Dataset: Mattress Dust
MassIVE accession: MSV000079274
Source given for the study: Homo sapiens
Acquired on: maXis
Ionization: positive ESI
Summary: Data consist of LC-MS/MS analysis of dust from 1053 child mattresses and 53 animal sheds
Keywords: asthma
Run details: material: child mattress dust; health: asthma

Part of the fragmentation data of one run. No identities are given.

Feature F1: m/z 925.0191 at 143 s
peak;M/Z;rel_int
1;677.973;5
2;922.009;100
3;923.011;35

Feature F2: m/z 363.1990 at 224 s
peak;M/Z;rel_int
1;199.131;7
2;245.143;6
3;363.200;100

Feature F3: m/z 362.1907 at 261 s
peak;M/Z;rel_int
1;360.177;35
2;362.194;100

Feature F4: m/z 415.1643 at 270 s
peak;M/Z;rel_int
1;153.024;3
2;171.033;6
3;179.038;3
4;189.045;2
5;191.040;4
6;209.049;33
7;210.057;4
8;215.056;2
9;227.060;100
10;228.062;12
11;229.056;3
12;245.070;96
13;246.074;6
14;247.070;2
15;263.081;52
16;264.085;5
17;265.091;2
18;297.172;3
19;415.164;6

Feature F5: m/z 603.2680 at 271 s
peak;M/Z;rel_int
1;209.050;3
2;227.059;44
3;228.063;5
4;245.070;57
5;246.073;5
6;263.080;38
7;264.084;4
8;415.165;100
9;416.167;20
10;417.167;4
11;433.176;4

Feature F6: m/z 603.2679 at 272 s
peak;M/Z;rel_int
1;209.051;3
2;227.060;35
3;228.064;8
4;245.069;53
5;246.073;7
6;263.080;28
7;281.092;5
8;415.163;100
9;416.168;18
10;417.164;4
11;433.182;4

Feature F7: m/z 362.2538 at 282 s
peak;M/Z;rel_int
1;107.085;2
2;135.119;14
3;153.128;5
4;243.159;100
5;244.161;13
6;362.251;10

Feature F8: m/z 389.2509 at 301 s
peak;M/Z;rel_int
1;387.198;78
2;389.251;100

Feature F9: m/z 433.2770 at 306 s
peak;M/Z;rel_int
1;243.120;6
2;431.224;100
3;433.278;43

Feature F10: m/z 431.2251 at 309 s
peak;M/Z;rel_int
1;431.225;100

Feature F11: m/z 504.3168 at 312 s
peak;M/Z;rel_int
1;125.094;5
2;189.110;5
3;215.128;100
4;216.129;15
5;504.317;16

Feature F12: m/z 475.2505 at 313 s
peak;M/Z;rel_int
1;171.102;5
2;215.125;7
3;475.251;100

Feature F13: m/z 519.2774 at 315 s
peak;M/Z;rel_int
1;331.171;3
2;519.276;100

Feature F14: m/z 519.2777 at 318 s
peak;M/Z;rel_int
1;331.172;5
2;519.276;100

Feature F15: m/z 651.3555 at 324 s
peak;M/Z;rel_int
1;651.354;100

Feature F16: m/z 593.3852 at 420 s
peak;M/Z;rel_int
1;591.368;13
2;593.386;100

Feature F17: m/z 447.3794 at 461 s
peak;M/Z;rel_int
1;175.030;3
2;189.041;3
3;326.305;100
4;327.308;24
5;328.313;5
6;445.315;10

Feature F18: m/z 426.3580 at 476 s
peak;M/Z;rel_int
1;95.088;8
2;99.044;3
3;107.087;2
4;109.100;5
5;123.118;4
6;135.117;3
7;137.136;2
8;307.263;100
9;308.267;26
10;309.270;4
11;426.358;19

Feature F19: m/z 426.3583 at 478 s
peak;M/Z;rel_int
1;95.086;5
2;109.102;5
3;121.102;3
4;307.263;100
5;308.266;26
6;309.268;3
7;426.357;13

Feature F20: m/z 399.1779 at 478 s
peak;M/Z;rel_int
1;97.104;5
2;142.940;14
3;239.237;6
4;281.246;34
5;282.256;7
6;296.295;100
7;297.296;27
8;319.220;5
9;399.179;41

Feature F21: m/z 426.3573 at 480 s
peak;M/Z;rel_int
1;95.085;4
2;109.102;5
3;223.172;3
4;307.262;100
5;308.264;21
6;309.271;3
7;426.355;17

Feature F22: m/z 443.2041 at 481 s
peak;M/Z;rel_int
1;142.939;30
2;215.128;4
3;253.177;4
4;301.202;6
5;363.250;5
6;364.249;7
7;441.280;13
8;443.203;100

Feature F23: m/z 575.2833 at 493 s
peak;M/Z;rel_int
1;149.021;5
2;455.332;8
3;573.407;6
4;575.283;100

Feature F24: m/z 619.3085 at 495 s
peak;M/Z;rel_int
1;499.366;8
2;617.356;6
3;617.419;6
4;619.309;100

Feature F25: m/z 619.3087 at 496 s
peak;M/Z;rel_int
1;499.361;9
2;500.362;2
3;539.345;2
4;617.367;3
5;619.309;100

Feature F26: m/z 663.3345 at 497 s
peak;M/Z;rel_int
1;543.383;7
2;544.397;3
3;661.455;5
4;663.335;100

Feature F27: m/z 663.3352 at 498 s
peak;M/Z;rel_int
1;543.383;8
2;544.381;2
3;661.436;3
4;663.337;100

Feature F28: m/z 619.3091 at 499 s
peak;M/Z;rel_int
1;499.357;11
2;585.862;6
3;617.409;7
4;619.308;100

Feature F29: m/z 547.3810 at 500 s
peak;M/Z;rel_int
1;547.381;100

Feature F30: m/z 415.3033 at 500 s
peak;M/Z;rel_int
1;132.104;14
2;281.252;4
3;283.261;4
4;295.260;7
5;309.280;17
6;310.288;6
7;354.338;13
8;415.303;100
